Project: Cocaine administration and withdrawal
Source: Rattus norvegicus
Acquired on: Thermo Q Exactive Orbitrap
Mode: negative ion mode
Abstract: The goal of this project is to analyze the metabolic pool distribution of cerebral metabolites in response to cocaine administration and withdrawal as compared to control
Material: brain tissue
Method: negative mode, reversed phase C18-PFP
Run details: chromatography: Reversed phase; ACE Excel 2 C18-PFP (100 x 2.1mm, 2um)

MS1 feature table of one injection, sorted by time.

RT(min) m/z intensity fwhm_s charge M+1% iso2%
3.52 283.2 6.3e3 11 - - -
3.53 415.2 1.8e4 2 1 27 -
3.53 207.1 1.7e4 2 - - -
3.53 708.5 1.6e4 2 - - -
3.53 964.6 1.4e4 3 - - -
3.54 619.1 3.4e4 2 - - -
3.54 141.0 8.5e3 2 - - -
3.54 873.2 7.4e3 4 - - -
3.54 377.2 7.2e3 2 - - -
3.54 207.8 5.9e3 2 - - -
3.55 360.1 1.0e4 2 - - -
3.55 900.7 9.1e3 2 - - -
3.55 872.8 9.0e3 5 - - -
3.55 619.5 7.4e3 4 - - -
3.56 344.2 5.9e3 3 1 36 -
3.57 872.3 6.5e3 3 - - -
3.58 997.4 2.9e4 2 - - -
3.58 903.1 9.6e3 3 1 25 10
3.58 375.2 8.8e3 3 1 34 -
3.59 372.2 6.7e3 2 - - -
3.60 527.1 2.0e4 2 1 37 -
3.60 487.3 1.9e4 2 1 35 -
3.60 512.4 1.0e4 2 - - -
3.60 473.4 8.3e3 2 1 38 -
3.60 489.4 5.9e3 2 - - -
3.60 637.3 5.8e3 3 - - -
3.61 457.2 2.3e4 2 1 31 -
3.61 893.0 1.4e4 3 1 19 16
3.62 885.6 9.1e3 2 1 33 -
3.63 983.7 8.2e3 2 - - -
3.63 865.2 7.3e3 2 - - -
3.64 816.4 1.7e4 2 1 36 -
3.64 428.3 1.2e4 5 - - -
3.64 737.7 6.3e3 2 1 38 -
3.65 796.2 8.4e3 3 - - -
3.65 243.2 8.1e3 2 1 18 -
3.65 861.0 7.4e3 4 - - -
3.65 271.2 6.7e3 3 - - -
3.65 356.2 6.0e3 3 - - -
3.66 984.6 1.6e4 4 1 38 -
